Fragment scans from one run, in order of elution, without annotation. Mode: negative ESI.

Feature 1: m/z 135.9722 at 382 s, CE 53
20-50%: 52.7860,74.6099
above 50% of base peak: 53.0434,63.2733,67.4897,92.3661,93.5882,135.9724

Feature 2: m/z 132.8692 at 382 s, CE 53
5-20%: 55.9315
20-50%: 71.0140,118.1200
above 50% of base peak: 68.9959,91.9917,115.0052,132.8694

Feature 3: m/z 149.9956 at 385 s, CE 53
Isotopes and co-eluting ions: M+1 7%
20-50%: 56.6840,58.0142,65.3442,65.4015,110.4061
above 50% of base peak: 80.7554,84.7799,120.5110,123.8133,127.9515,149.9960

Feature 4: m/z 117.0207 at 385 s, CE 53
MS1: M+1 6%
5-20%: 50.0078,73.9727,86.8844,117.0209
above 50% of base peak: 73.0296

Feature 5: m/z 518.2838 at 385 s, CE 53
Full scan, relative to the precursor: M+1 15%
5-20%: 81.9620,82.9618,83.9532,83.9581,108.9781,195.1209,256.9109,320.8096,382.1454,505.2805
20-50%: 79.9579,91.9890
above 50% of base peak: 81.9537,518.2899

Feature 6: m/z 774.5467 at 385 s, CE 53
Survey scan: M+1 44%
5-20%: 75.0735,91.9908,151.9487,181.1887
20-50%: 774.5488
above 50% of base peak: 78.9594

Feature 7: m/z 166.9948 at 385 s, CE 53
5-20%: 60.3623
20-50%: 52.4576,59.8201,62.4648,65.6179,72.5140,89.6329,149.5657,157.3714
above 50% of base peak: 68.9958,91.9899

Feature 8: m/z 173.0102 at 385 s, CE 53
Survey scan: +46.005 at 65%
above 50% of base peak: 61.1618,68.1820,86.9753

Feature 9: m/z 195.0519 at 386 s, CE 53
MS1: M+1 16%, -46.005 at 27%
20-50%: 113.1149,117.0937
above 50% of base peak: 91.9903,136.0251,166.1581

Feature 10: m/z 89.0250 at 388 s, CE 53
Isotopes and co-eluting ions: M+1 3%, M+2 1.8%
below 5%: 57.3310,59.2434,73.3125,86.7312
above 50% of base peak: 89.0251

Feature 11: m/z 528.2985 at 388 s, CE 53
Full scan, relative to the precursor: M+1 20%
below 5%: 126.0209,142.0129,158.1916
5-20%: 80.9658,106.9826,340.8478,480.3961
20-50%: 91.9931
above 50% of base peak: 79.9578,528.3015

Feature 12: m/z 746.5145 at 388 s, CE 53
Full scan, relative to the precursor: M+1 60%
5-20%: 107.8997,261.7151,269.2191,270.8403,548.2729,581.5243
20-50%: 91.9884,91.9945,746.5173
above 50% of base peak: 78.9594

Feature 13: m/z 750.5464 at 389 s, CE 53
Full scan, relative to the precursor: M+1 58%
5-20%: 59.9752,62.0776,184.8865,196.1840,403.7524,693.9957
20-50%: 91.9899,750.5518
above 50% of base peak: 78.9594

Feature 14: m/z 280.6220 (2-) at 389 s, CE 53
5-20%: 74.8754,74.9449,217.5223,220.9587,402.0066,456.6815,464.2817,470.4371
20-50%: 106.4293,205.0361,280.6208
above 50% of base peak: 79.9578,91.9890,96.9613

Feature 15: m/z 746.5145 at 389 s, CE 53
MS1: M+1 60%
5-20%: 53.0017,69.8921,167.0356,295.7599,314.3611,337.1643,487.7017,687.1010
above 50% of base peak: 78.9595,91.9909

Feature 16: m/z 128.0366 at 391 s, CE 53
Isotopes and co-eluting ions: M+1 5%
5-20%: 55.4605,59.8563,72.3412,73.6179,83.1921
20-50%: 77.0559
above 50% of base peak: 128.0370

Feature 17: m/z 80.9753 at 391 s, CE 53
above 50% of base peak: 51.3634,51.8508,70.6410

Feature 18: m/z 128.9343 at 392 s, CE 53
5-20%: 51.4964,55.3239,80.8204
20-50%: 84.9438,115.2939
above 50% of base peak: 91.9923

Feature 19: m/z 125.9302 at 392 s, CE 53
20-50%: 81.9570,91.9952,125.9305
above 50% of base peak: 91.9889

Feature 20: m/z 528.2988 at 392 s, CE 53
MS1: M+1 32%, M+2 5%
5-20%: 51.9513,63.9798,76.9231
above 50% of base peak: 79.9577,91.9931

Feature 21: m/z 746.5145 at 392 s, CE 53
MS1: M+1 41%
5-20%: 61.0409,115.1486
above 50% of base peak: 78.9596,91.9905

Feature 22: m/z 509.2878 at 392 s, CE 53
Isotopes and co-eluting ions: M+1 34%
20-50%: 54.9682,92.9003,144.9918,172.1106,509.2892
above 50% of base peak: 78.9595,91.9892

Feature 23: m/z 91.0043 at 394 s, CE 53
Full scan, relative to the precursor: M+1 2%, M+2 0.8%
above 50% of base peak: 63.2900,64.0038,65.5292,68.9397,78.6630

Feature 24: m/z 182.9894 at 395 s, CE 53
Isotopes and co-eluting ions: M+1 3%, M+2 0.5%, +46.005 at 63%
20-50%: 112.9871
above 50% of base peak: 68.9959

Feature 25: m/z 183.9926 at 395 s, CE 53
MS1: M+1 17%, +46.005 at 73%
5-20%: 91.9245,96.8766
20-50%: 113.9903
above 50% of base peak: 68.9959,69.9993,91.9901

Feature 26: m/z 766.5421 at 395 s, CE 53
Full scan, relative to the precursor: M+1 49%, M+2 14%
5-20%: 82.9866,94.8852,98.8619,148.1641,198.1889,390.8141,569.9414
above 50% of base peak: 78.9594,91.9915

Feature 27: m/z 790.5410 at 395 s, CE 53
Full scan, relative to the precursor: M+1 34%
5-20%: 72.9300,77.9928
20-50%: 336.6593,515.6995,736.7260
above 50% of base peak: 78.9595,91.9885,91.9947,790.5512

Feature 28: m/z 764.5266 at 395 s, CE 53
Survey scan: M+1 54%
5-20%: 67.9266,69.8867,78.0005,189.9012
20-50%: 139.0982,315.9639,764.5175
above 50% of base peak: 78.9595

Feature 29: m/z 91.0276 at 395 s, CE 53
above 50% of base peak: 56.0823,59.2466,74.7045,78.8686

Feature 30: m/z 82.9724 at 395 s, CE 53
above 50% of base peak: 50.1751,55.2471,57.8688,61.7326

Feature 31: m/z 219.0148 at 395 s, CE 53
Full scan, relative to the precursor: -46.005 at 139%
20-50%: 50.4811,51.4338,55.4343,58.2975,75.2090,77.9741,106.7128
above 50% of base peak: 91.9901,121.1598

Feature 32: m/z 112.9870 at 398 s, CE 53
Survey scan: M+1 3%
above 50% of base peak: 68.9958

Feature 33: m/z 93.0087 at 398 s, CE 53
above 50% of base peak: 50.6954,56.8569,67.2435,68.2446,77.4791,78.2227

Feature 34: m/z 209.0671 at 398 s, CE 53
20-50%: 79.2106,152.2186,170.7748
above 50% of base peak: 91.9882,91.9945

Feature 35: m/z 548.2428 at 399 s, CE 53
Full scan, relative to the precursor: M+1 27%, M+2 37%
5-20%: 88.8702,98.0466,211.2193,334.2692,385.1942
20-50%: 91.9925,548.2456
above 50% of base peak: 79.9576,512.2693

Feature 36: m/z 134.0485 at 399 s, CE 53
5-20%: 54.3042,62.0282,70.7261
20-50%: 58.1462,66.1552,80.7845
above 50% of base peak: 91.9902

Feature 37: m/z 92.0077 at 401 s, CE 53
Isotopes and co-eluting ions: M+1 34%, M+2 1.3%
above 50% of base peak: 50.8016,81.6714,87.8199

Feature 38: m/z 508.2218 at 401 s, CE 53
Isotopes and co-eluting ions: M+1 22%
below 5%: 124.0082,192.0352
5-20%: 80.9657,91.9875,91.9941,93.9739,106.9822,328.1608,330.1763,508.2251
above 50% of base peak: 79.9577

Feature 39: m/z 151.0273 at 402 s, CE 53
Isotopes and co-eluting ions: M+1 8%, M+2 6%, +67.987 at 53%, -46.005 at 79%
20-50%: 91.9934,110.1362,128.0458
above 50% of base peak: 151.0277

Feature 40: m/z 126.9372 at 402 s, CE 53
5-20%: 51.3471,69.8668,72.5946
20-50%: 77.7984,81.8354
above 50% of base peak: 82.9467,91.9882,91.9944

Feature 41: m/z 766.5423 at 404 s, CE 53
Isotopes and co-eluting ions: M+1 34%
20-50%: 61.6126,116.4533,260.5497,556.9118,641.5013
above 50% of base peak: 78.9595

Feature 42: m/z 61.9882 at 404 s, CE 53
above 50% of base peak: 61.9883

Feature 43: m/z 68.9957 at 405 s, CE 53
above 50% of base peak: 51.0136,51.3292,51.6510,52.9434,53.4302,55.0633,57.6417,57.6958,58.5370,60.4599,60.5084,61.0840,61.3301,61.7874,62.0867,64.3526,64.9991,65.1574,65.3330,66.3672,67.3058

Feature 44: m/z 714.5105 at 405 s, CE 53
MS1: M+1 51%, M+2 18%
5-20%: 122.0209,158.8698,195.1330,202.8732,279.2313,379.9696,706.3373
20-50%: 714.5126
above 50% of base peak: 78.9595

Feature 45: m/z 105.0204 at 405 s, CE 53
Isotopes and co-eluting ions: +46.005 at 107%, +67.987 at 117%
20-50%: 63.9120,75.0094,81.9523,91.9913
above 50% of base peak: 105.0205

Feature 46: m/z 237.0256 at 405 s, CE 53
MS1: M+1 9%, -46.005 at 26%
5-20%: 105.1458
20-50%: 70.9083
above 50% of base peak: 91.9884,91.9947

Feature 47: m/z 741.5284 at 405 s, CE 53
5-20%: 82.9628
20-50%: 64.0765,91.9885,157.8243,485.7637,741.5309
above 50% of base peak: 78.9594

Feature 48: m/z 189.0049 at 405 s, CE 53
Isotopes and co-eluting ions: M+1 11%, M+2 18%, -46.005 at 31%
20-50%: 75.0513,91.9870,166.1824
above 50% of base peak: 91.9928

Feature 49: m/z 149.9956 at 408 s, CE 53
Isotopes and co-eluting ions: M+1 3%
above 50% of base peak: 55.0632,70.0203,71.0519,112.0789

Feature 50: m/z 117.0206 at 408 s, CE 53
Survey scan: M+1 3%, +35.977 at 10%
5-20%: 99.0101,117.0217
20-50%: 91.9899
above 50% of base peak: 73.0298

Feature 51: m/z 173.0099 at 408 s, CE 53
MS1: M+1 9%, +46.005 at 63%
5-20%: 103.1295,133.0090
20-50%: 78.8959,91.9873
above 50% of base peak: 91.9935

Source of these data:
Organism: Mus musculus
MS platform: Thermo Q Exactive Orbitrap
Study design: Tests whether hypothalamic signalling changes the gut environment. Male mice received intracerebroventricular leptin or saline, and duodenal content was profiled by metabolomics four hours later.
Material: duodenum intestinal content
This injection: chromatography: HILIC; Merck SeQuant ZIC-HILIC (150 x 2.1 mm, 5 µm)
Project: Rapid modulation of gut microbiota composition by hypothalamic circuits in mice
